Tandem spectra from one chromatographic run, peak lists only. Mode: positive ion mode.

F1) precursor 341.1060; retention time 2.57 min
207.0749 999
207.0884 326
191.0963 111
163.0907 109
250.1442 104
238.1583 86
189.0678 84
191.0821 83
161.0711 74
146.0665 72
188.1113 65
215.1004 65
111.0434 63
139.0849 62
191.0742 59
124.1000 58
146.0872 58
160.0655 58
175.0896 58
98.9837 54
219.0365 54
323.1429 54

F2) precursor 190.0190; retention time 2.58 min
144.0452 999
116.0507 316
172.0375 137
116.0583 76
133.1065 63
79.0596 61
173.0458 59
175.0760 56
91.0530 50
162.1235 50
145.0473 49
172.1131 43
147.0732 39
109.0367 38
138.0921 37
132.0871 36
107.0507 35
146.0990 35
116.9918 33
123.0509 32
145.0592 32
173.0224 32

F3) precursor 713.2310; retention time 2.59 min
281.1319 999
477.1848 776
696.2771 369
517.1863 284
551.1846 264
459.1705 256
267.1173 249
477.2237 231
256.0970 215
695.2611 207
695.2293 203
696.3186 188
552.1748 166
232.1503 158
477.1442 155
478.1928 151
621.2051 147
315.1382 143
621.2240 136
451.2798 136
703.6914 136
459.1947 132

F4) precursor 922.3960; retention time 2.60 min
922.3904 999
719.3070 100
391.1845 48
719.3296 47
631.2493 27
720.2974 22
790.7766 17
723.7349 16
455.1490 15
760.2039 14
706.2979 14
302.1213 13
627.7056 13
630.2842 13
721.3234 13
821.3455 9
864.2402 9
389.1102 9
634.3237 9
701.8810 9
876.1657 9
262.1372 9

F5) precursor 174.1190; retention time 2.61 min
98.0982 999
79.0527 237
70.0680 156
74.9412 118
59.0484 104
86.0990 100
114.0935 95
133.0601 95
69.0660 91
112.1230 87
130.0675 81
58.0678 73
119.0942 71
145.0553 71
72.9967 68
81.0714 62
92.9030 60
115.0898 60
156.1497 60
79.0587 60
118.0650 58
97.9697 56

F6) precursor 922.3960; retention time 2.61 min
922.3926 999
719.3043 179
720.3253 84
186.0804 48
532.2206 37
702.2735 37
631.2780 34
534.2440 28
608.8635 25
328.1508 25
391.1724 25
609.2469 25
878.2081 25
721.3132 24
154.8204 23
389.1594 23
684.0657 23
630.2387 21
769.9818 21
535.2441 20
892.1125 20
407.1427 19

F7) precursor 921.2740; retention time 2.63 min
921.2769 999
160.0705 107
759.2582 42
625.6122 36
677.2568 33
745.2351 32
608.1670 31
672.7731 30
683.2653 30
592.2036 29
648.9035 29
365.0777 28
886.3087 28
624.2188 25
599.2454 24
642.7296 24
495.1366 23
847.2164 23
557.1830 22
722.6974 22
828.1282 22
469.9602 21

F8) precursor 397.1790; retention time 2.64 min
177.0553 999
218.1297 290
178.0581 265
112.0898 259
251.0989 230
147.1236 213
145.0271 205
397.1750 205
74.0214 173
252.0933 173
277.0241 158
294.2205 151
379.1643 151
297.1285 129
379.1846 129
312.0154 123
197.0971 113
220.0721 113
239.0677 113
255.1316 113
58.0698 110
145.0400 110

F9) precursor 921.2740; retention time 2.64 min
921.2650 999
900.6608 115
320.3136 56
518.1516 54
566.0952 49
724.1679 49
903.6417 45
417.0649 43
798.1841 41
755.1136 39
904.1758 39
607.6414 38
881.0168 38
733.7121 36

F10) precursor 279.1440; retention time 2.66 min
201.0478 999
202.0508 171
146.0668 136
72.0463 106
173.0517 64
130.0845 51
130.0915 31
171.0443 23
132.1022 22
108.0902 20

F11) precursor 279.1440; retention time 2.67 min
201.0473 999
202.0522 141
72.0479 129
72.0424 126
130.0860 112
146.0645 69
262.1447 31
173.0487 29
173.0584 24
130.0956 22
121.0306 21
222.1177 20

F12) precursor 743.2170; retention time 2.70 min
743.2214 999
622.6323 69
700.2527 34
725.2763 33
273.0954 32
390.9709 30
700.2806 28
406.0838 27
525.0594 24
583.2054 24
442.1297 23
467.2823 21
539.1990 21
577.0762 21
270.1284 20
708.8255 20
684.2639 19
701.7686 19
699.0280 18
552.9749 17
80.9509 17
251.1471 17

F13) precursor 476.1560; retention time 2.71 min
138.0575 999
226.0108 323
148.0634 240
301.1462 213
226.0215 179
168.0705 172
102.0520 170
138.0495 169
431.1711 160
253.0045 155
168.0633 148
96.0433 139
144.0658 135
424.1568 129
181.0953 122
365.1732 112
186.0870 110
84.0410 93
217.1484 91
380.1336 88
302.1409 86
177.1215 84

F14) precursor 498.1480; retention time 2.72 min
369.1273 999
323.1246 532
351.1218 308
369.1100 231
324.1234 209
480.1583 174
452.1617 147
409.1399 130
298.0896 125
216.1667 112
152.0366 108
253.0651 101
351.1089 98
152.0518 97
337.1855 95
354.2421 90
353.1902 86
411.1281 81
117.0390 79
438.1801 75
241.9999 73
480.2095 73

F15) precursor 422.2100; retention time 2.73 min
228.1634 999
115.0904 198
228.1443 180
404.2294 179
84.0473 172
404.2173 168
146.0841 149
260.1506 149
86.1036 138
229.1519 138
261.1496 120
151.0084 112
136.0725 107
263.0602 104
121.0058 99
261.1346 99
228.0904 96
170.0574 94
363.2169 94
155.1268 91
387.1848 91
124.0853 89

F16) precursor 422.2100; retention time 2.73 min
228.1615 999
260.1518 201
303.1642 173
404.2219 122
379.1391 99
203.0363 91
361.1377 91
298.1715 86
143.0730 82
315.1907 78
134.0275 76
175.0864 76
404.1891 74
236.1598 70
132.0745 67
138.0598 65
238.0581 63
224.1496 63
175.0206 61
243.1153 61
148.1318 59
195.0060 59

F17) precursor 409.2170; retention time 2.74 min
409.2167 999
329.1124 869
213.1201 832
238.1066 832
392.1785 733
373.2895 721
195.1320 696
205.1277 658
223.0686 649
252.1375 621
237.9250 609
293.0636 596
294.1060 584
392.2113 546
392.2423 534
302.0943 522
302.0654 510
215.1835 472
179.1135 447
251.1049 447
391.2266 447
178.0973 422

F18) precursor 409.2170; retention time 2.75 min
199.0721 999
365.1306 869
215.1427 785
312.1109 737
350.2087 714
70.0633 669
247.1490 642
229.1197 583
70.0672 532
194.1311 523
391.2825 523
237.1290 500
213.1339 488
118.0870 464
98.0632 452
292.1676 428
356.0966 428
364.2237 428
238.1073 416
197.1310 404
331.1401 404
261.9751 393

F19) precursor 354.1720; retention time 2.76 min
308.1994 999
230.1030 280
95.0638 274
110.0727 259
169.0925 235
79.0592 159
110.0665 157
207.1095 138
159.0526 120
309.1931 117
111.0713 114
275.0976 114
97.0639 111
337.1889 105
214.0429 99
131.0502 96
271.9541 96
311.1424 96
122.1012 93
224.0984 93
256.0458 93
145.0098 90

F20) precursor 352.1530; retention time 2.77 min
281.1438 999
263.1376 784
136.0791 634
335.1635 586
206.0551 523
120.0789 472
160.0408 428
247.1846 388
268.1319 372
195.0911 364
289.0959 364
120.0855 360
133.1001 356
233.1701 341
290.1712 341
316.0919 325
161.0280 301
212.0551 293
164.9887 277
262.0385 277
129.1255 269
258.0830 269

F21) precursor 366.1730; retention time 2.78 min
120.0819 999
136.0746 417
90.0582 416
349.1803 405
366.1755 318
153.1094 297
175.0444 281
232.1475 238
348.2144 238
72.0833 221
267.1349 205
175.0803 200
114.0943 194
136.0692 183
84.0813 178
158.0951 178
229.1421 178
224.0179 173
331.0768 173
285.1058 167
127.0416 162
231.1151 156

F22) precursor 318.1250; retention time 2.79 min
96.0443 999
300.1461 499
176.0565 276
140.0340 246
178.1191 244
96.0533 205
97.0305 188
158.0437 180
140.0463 159
240.1245 129
112.0387 117
176.0631 90
301.1455 83
300.1638 82
200.0568 73
137.0765 71
83.0841 70
113.0593 64
122.0233 63
218.0596 63
100.0410 60
130.0537 56

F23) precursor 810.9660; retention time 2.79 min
188.0920 999
608.2299 575
170.0811 488
421.1446 372
609.2377 221
218.0642 139
128.0709 130
138.0595 122
423.1625 116
405.1503 102
189.0951 92
126.0514 92
204.0807 81
189.1060 75
146.0890 64
171.0876 53
219.0746 51
659.0909 51
204.0937 50
138.0532 49
608.2650 48
168.0631 47

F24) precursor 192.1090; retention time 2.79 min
134.1029 999
134.0948 890
121.0867 872
135.1011 292
174.1309 199
118.0683 173
119.0905 165
122.0921 162
120.0881 159
121.0959 153
151.0537 148
105.0720 142
145.0907 134
148.0790 131
106.0631 128
129.0458 122
85.0586 111
176.1040 111
110.0653 108
94.0510 105
68.9849 102
149.1055 94

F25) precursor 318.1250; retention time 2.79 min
96.0454 999
300.1444 338
176.0568 195
97.0295 181
140.0337 163
158.0445 121
240.1242 106
300.1576 97
178.1215 93
140.0432 86
178.1298 80
222.1062 58
112.1123 55
284.1116 55
261.1366 54
218.0654 52
223.1257 51
204.1133 50
200.0571 49
85.0891 46
69.0345 44
130.0520 42

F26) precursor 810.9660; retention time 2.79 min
188.0928 999
170.0822 450
608.2444 442
608.2250 410
138.0567 292
421.1448 280
609.2358 214
423.1621 187
218.0648 134
204.0867 113
128.0705 111
189.0994 91
126.0549 86
168.0746 77
405.1490 67
218.0754 57
168.0652 54
146.0809 50
610.2359 45
422.1505 35
189.0900 30
424.1719 27

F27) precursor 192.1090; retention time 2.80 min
134.0971 999
121.0921 801
135.1006 445
174.1291 174
174.0844 122
159.1037 109
105.0668 102
131.0871 87
81.0453 85
120.0796 85
122.0534 76
146.0238 76
138.0945 72
148.0746 72
103.0593 61
131.0789 61
132.0853 61
147.1275 59
174.1230 58
122.1000 57
148.1155 57
134.9322 55

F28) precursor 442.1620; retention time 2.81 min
308.1439 999
233.0717 309
301.2053 246
442.1665 240
215.0680 177
277.0936 177
119.0329 176
425.2755 163
311.2063 155
237.1254 140
282.1524 135
233.0832 126
273.1256 126
389.2560 126
290.1311 117
312.1728 117
320.1041 117
167.0547 112
276.1040 109
195.0842 103
207.1438 103
222.0154 103

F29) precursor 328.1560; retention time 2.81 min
282.1834 999
283.1728 186
110.0748 185
267.1662 156
283.1073 142
283.1831 112
138.8960 99
155.1149 99
93.0463 92
241.0976 90
248.1179 90
123.0935 88
110.0635 85
129.1143 79
123.0851 74
136.1150 74
108.0479 72
116.0769 72
276.1714 72
220.0986 68
283.0184 68
140.1061 66

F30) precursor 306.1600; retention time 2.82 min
99.0466 999
157.0900 271
117.0414 267
193.9794 246
145.8765 208
288.2013 193
157.0831 185
109.0802 168
70.0706 160
306.1638 152
157.1016 145
289.1712 141
103.0452 122
156.0475 117
177.0530 112
288.1879 109
260.0815 99
130.0913 96
158.0844 96
270.2064 94
116.0555 91
223.0183 91

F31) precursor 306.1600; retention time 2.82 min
99.0434 999
157.0847 408
288.1986 388
166.0697 154
146.1180 152
82.9856 150
157.0941 147
220.1320 142
97.0322 133
158.0752 133
225.0750 130
177.0516 116
204.1296 116
206.0785 111
288.0766 110
136.1174 101
202.0376 101
158.1009 99
82.0559 94
103.0354 94
118.0433 94
158.0912 92

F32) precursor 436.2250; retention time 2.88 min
280.1700 999
292.1634 476
324.1289 162
292.1770 100
316.1175 98
293.1738 79
236.0589 78
418.2104 76
281.1656 67
349.2167 67
164.0677 59
174.1546 57
383.1898 56
201.9464 54
373.1263 54
256.1189 52
116.1093 48
120.0824 48
222.0778 48
72.0877 46
295.1360 46
298.0472 46

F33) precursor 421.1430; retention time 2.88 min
363.1713 999
221.0420 439
185.1045 373
211.0320 361
348.8723 355
278.1594 283
258.1370 271
306.1823 271
361.1536 259
222.1154 253
265.1534 253
164.1166 247
290.0361 229
363.1373 217
377.2184 211
206.9454 205
381.1647 205
277.1359 199
405.6541 199
96.0502 187
157.0782 187
152.0715 181

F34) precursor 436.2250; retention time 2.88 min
280.1599 999
280.1744 332
292.1754 327
292.1632 305
436.2234 275
401.1872 164
261.1331 123
112.0929 111
278.1196 109
174.1486 106
281.1649 99
364.1341 94
426.1699 92
245.1350 91
187.0995 89
214.1364 89
271.0800 89
338.0991 89
278.0688 87
140.1081 84
222.0296 84
307.0525 84

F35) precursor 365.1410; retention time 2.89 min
347.1611 999
153.1078 570
123.0840 434
120.0835 292
211.1442 287
226.1760 283
96.0798 269
223.1119 264
303.2160 236
110.0702 231
153.0986 231
348.1975 189
279.0307 174
204.0911 170
249.1588 170
248.1464 165
70.0654 151
139.0477 146
206.0958 146
181.0314 141
197.0611 141
209.0876 141

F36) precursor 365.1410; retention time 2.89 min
347.1626 999
153.0977 711
120.0825 640
287.1143 471
155.0824 386
277.1390 380
249.1449 367
201.1283 321
221.1670 314
147.0448 301
141.0284 288
284.0821 281
313.1118 242
241.0731 229
275.0877 221
138.0587 216
267.1591 216
120.0761 204
95.9946 203
109.0670 203
190.0664 203
233.1375 203

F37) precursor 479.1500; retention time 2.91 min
461.1668 999
303.1371 953
417.0868 938
205.1091 908
365.1180 832
84.0502 802
269.1212 787
208.1826 741
419.1615 741
301.1080 711
310.1994 711
347.0909 696
421.1635 696
310.0852 666
405.0022 666
223.0889 606
417.1794 606
479.1434 606
299.1133 560
364.2330 560
235.1451 515
216.1081 500

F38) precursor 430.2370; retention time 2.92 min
187.0748 999
86.0974 364
186.0882 301
199.1846 286
84.0434 248
204.0991 180
430.2313 172
99.0454 157
204.0901 143
370.2011 139
199.1722 136
387.2301 129
153.0744 126
102.0769 124
130.0979 116
140.1163 111
136.0790 109
257.1535 109
157.1437 104
269.1398 94
300.1589 94
83.0651 91

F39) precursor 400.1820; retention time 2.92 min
354.2049 999
227.1127 143
366.1970 135
303.1389 114
382.1895 114
227.0851 110
305.1603 108
174.1522 106
299.9989 100
116.1169 98
320.1218 98
355.2044 98
212.1399 96
355.1299 93
196.0542 91
242.0919 89
139.1141 87
164.1174 87
187.1096 85
338.2183 83
336.1974 83
258.2107 81

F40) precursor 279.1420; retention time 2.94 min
201.0481 999
134.0973 332
146.0635 173
121.0893 86
72.0438 78
173.0241 73
202.0529 71
173.0508 51
179.1063 48
179.0953 41
72.0488 33
154.0811 30
176.1072 21

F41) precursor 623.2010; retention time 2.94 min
173.1098 999
544.1194 952
345.1181 937
507.2343 710
116.0770 590
345.0676 590
453.2148 590
477.1437 590
514.6990 574
274.1185 469
282.1900 469
297.1365 469
131.0829 438
569.2847 438
525.1666 423
549.1705 423
103.0530 408
147.0726 408
479.0987 408
491.2723 408
251.1612 378
485.1670 378

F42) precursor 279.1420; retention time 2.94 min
201.0474 999
134.0988 563
72.0442 217
146.0678 211
179.0970 88
146.0594 85
202.0544 82
173.0244 81
262.1510 48
121.0928 34
72.0518 31
110.0674 27
147.0431 26
244.1759 26
149.0788 25
189.1495 25
147.0974 22
147.0697 21
216.1115 21

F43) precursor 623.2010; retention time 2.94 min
542.8040 999
283.1374 389
338.0914 328
300.0928 297
431.1315 297
455.2447 290
127.0535 244
545.7393 229
205.0739 221
606.3611 221
275.1310 214
559.0421 214
562.2549 214
354.2048 206
327.1465 198
537.1188 198
580.2381 198
583.6312 198
606.7271 198
577.0241 191
617.5708 191
174.0783 183

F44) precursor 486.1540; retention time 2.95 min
379.1211 999
109.0340 262
450.1575 208
127.0396 202
133.0969 178
183.1490 178
109.0276 175
370.1386 170
128.0452 164
325.1211 158
110.0793 128
312.1476 119
469.2715 116
311.0272 113
100.0272 110
206.0766 101
111.0500 98
324.2337 92
152.9988 89
217.0839 89
278.1202 89
289.2388 89

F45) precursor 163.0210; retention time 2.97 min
90.0358 999
91.0559 304
146.0251 265
146.0184 254
90.0287 250
92.0297 237
95.0563 210
105.0762 200
89.0398 185
146.0339 149
145.0414 146
117.0501 129
134.0601 103
134.0887 91
133.0531 79
95.0657 73
115.0501 73
121.1032 73
135.0965 73
147.0466 73
117.0605 70
132.0777 67

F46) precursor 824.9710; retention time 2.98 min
188.0950 999
170.0814 300
168.0664 191
608.2386 191
218.0708 157
138.0533 134
128.0735 118
609.2481 115
650.2538 110
421.1616 98
170.0911 93
729.0735 91
815.8091 86
129.0741 81
210.0836 79
611.2079 76
218.0636 72
667.6807 70
190.0915 65
745.8384 65
423.1541 64
626.2336 62

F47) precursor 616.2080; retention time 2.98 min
263.1050 999
182.0815 137
237.1224 131
456.1956 124
455.0781 95
192.0670 94
237.1411 87
136.0759 79
219.0806 74
246.0723 74
129.0721 70
435.1427 63
321.1213 56
130.0510 53
276.1078 53
381.1559 51
257.0948 50
320.1314 50
362.1611 50
176.0417 49
264.0999 49
297.1081 49

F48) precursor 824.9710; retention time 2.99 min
188.0935 999
421.1554 859
170.0804 489
608.2417 374
126.0576 280
608.2233 234
458.2487 230
128.0737 222
405.1589 210
218.0719 202
138.0581 200
609.2232 199
650.2410 177
168.0752 175
421.1369 171
387.1476 163
210.0716 157
463.1437 157
262.1050 152
729.6313 150
423.1800 132
218.0629 117

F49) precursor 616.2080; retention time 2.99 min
263.1028 999
182.0877 443
136.0762 208
237.1274 191
441.1277 152
129.0679 113
407.0633 109
454.1908 108
320.1208 104
598.2915 97
245.0918 94
264.1059 92
459.1663 91
148.0634 89
171.0794 87
202.0625 86
458.1596 86
246.0843 79
162.0496 77
526.2327 67
238.1320 67
511.1492 62

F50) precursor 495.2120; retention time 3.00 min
315.1706 999
495.2174 650
478.2260 607
477.2134 597
477.2303 440
366.2113 209
305.1323 202
478.2442 197
333.1866 192
406.7196 188
436.1604 183
367.1400 143
318.1611 139
433.2689 139
459.2303 139
477.2476 139
145.1033 129
159.0733 129
217.1134 125
384.6779 111
438.1679 111
334.1730 101

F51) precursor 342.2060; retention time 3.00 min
229.1613 999
142.0858 946
283.1707 723
237.1700 486
255.1757 355
124.0780 324
209.1672 304
142.0925 253
168.1012 201
325.2179 191
324.2154 177
237.1520 171
140.1131 167
70.0683 164
197.1479 161
240.1766 156
219.9850 150
155.1199 145
100.1185 140
138.1286 140
131.1297 137
157.0753 137

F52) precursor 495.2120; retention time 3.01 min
477.2276 999
315.1764 357
478.2266 277
495.2122 255
296.1200 159
250.1148 102
188.1226 72
478.2541 72
204.2032 71
373.1737 68
484.1969 65
294.1815 62
478.1396 61
215.1571 57
406.2636 56
268.2171 54
355.1001 54
128.9906 51
247.1087 51
262.1802 51
331.1670 51
210.0131 47

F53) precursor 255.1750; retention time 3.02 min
95.0864 999
219.1499 191
237.1621 134
198.1577 130
191.1533 124
193.0523 124
226.0916 105
138.0514 103
138.1001 103
219.1591 102
82.0658 95
107.0516 95
204.1131 95
79.0549 91
240.9553 91
135.0944 89
238.1526 87
138.0616 86
157.0993 83
80.0543 78
166.0360 78
97.0647 76

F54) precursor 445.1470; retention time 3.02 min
166.0743 999
167.0858 203
391.2752 188
123.0746 156
70.0653 145
226.1139 141
174.1471 134
299.1352 125
255.1842 118
264.0911 118
238.1313 107
293.1966 107
392.2659 107
86.0625 105
235.1104 96
409.2859 95
268.0905 94
165.0942 92
212.1131 92
218.1152 89
400.8174 89
409.2659 85

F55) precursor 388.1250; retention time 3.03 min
289.0945 999
240.1495 236
289.0826 233
285.0629 225
185.9629 198
290.0966 148
133.0971 137
174.1539 134
185.1160 123
110.1040 121
110.0777 115
226.1067 112
139.9641 110
282.1461 110
300.8903 110
162.1045 108
215.0513 107
255.1180 107
370.1979 107
94.0761 104
114.0940 104
239.1522 104

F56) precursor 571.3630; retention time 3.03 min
387.2606 999
369.2516 917
287.2450 732
387.2833 631
285.1570 440
481.6726 365
270.0948 350
492.2151 343
209.1000 336
391.1443 336
472.3718 336
345.1946 320
471.3643 313
268.1353 306
171.0997 291
285.1420 291
266.1228 276
267.1396 276
272.1861 268
328.1949 268
265.1725 261
114.0980 246

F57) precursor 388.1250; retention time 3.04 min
289.0891 999
285.0604 392
226.1486 195
302.0660 173
168.1197 170
171.0752 166
128.0431 153
226.1082 150
388.1264 150
301.1321 144
290.0959 141
147.0624 135
306.1037 121
128.1164 119
158.0324 119
331.0601 108
226.1209 99
187.1358 94
303.1321 94
101.0626 92
186.1320 92
193.1709 92

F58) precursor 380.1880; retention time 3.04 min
231.0656 999
321.1367 871
363.2397 837
137.0737 755
234.1135 685
283.1263 639
259.1091 627
123.0899 604
264.1607 581
112.0916 558
266.1912 558
380.1831 558
362.1453 546
91.0583 534
153.1326 500
136.0813 453
263.1582 441
220.0544 418
280.1742 405
204.1171 395
113.1174 372
327.0698 372

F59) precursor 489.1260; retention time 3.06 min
253.0945 999
253.1041 520
254.1033 120
229.1337 88
361.2067 86
173.1276 63
254.1150 63
453.1835 58
116.0683 55
329.0791 54
461.1381 50
172.1431 49
297.1358 49
417.2556 49
97.0314 48
325.1847 48
459.3424 46
208.0396 45
263.0972 45
279.8893 45
327.1434 45
304.1195 44

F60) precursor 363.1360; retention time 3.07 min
123.0630 999
303.1901 759
161.0176 719
272.1781 549
153.0635 480
259.1022 439
115.0401 389
157.1159 389
83.0842 380
114.0920 380
288.1383 370
173.1315 360
264.0809 360
346.1571 360
301.1670 350
235.0893 340
263.1170 340
126.9862 330
211.0855 320
275.1093 320
144.0215 310
174.0237 310

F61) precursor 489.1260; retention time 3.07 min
253.0982 999
230.1272 129
213.1264 123
216.0790 109
97.0327 90
254.1002 79
327.0713 74
201.1306 72
129.1014 70
148.0634 70
156.1034 70
436.3075 70
263.0999 66
328.1055 64
317.0839 61
365.1601 61
261.1509 57
141.0535 55
253.0540 55
317.0481 55
430.0910 55
393.1501 53

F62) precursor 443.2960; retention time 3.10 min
425.3158 999
145.0505 917
114.1003 869
147.0458 689
230.2215 594
157.1166 550
100.1110 474
176.1312 455
200.1293 424
322.2493 398
371.2462 398
209.1687 395
217.1617 392
114.0930 388
86.0634 379
343.3049 373
357.1457 335
227.1216 329
220.0837 316
425.2662 295
235.1455 291
214.2079 285

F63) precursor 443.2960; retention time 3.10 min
343.3107 999
230.2325 779
100.1176 633
145.0507 591
425.3132 588
383.1023 478
224.1603 450
266.0935 450
230.2209 441
138.1102 436
340.2753 415
426.3200 345
117.1385 331
425.3008 324
127.0421 323
213.2008 323
240.1362 318
316.1741 316
344.3109 316
114.1059 309
209.1657 302
141.0113 288

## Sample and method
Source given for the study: cover crops
Preparation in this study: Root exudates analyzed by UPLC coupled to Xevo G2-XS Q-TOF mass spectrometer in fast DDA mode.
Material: root exudate
Dataset: CoverCrop RootExudates LCMS/MS DDA
Repository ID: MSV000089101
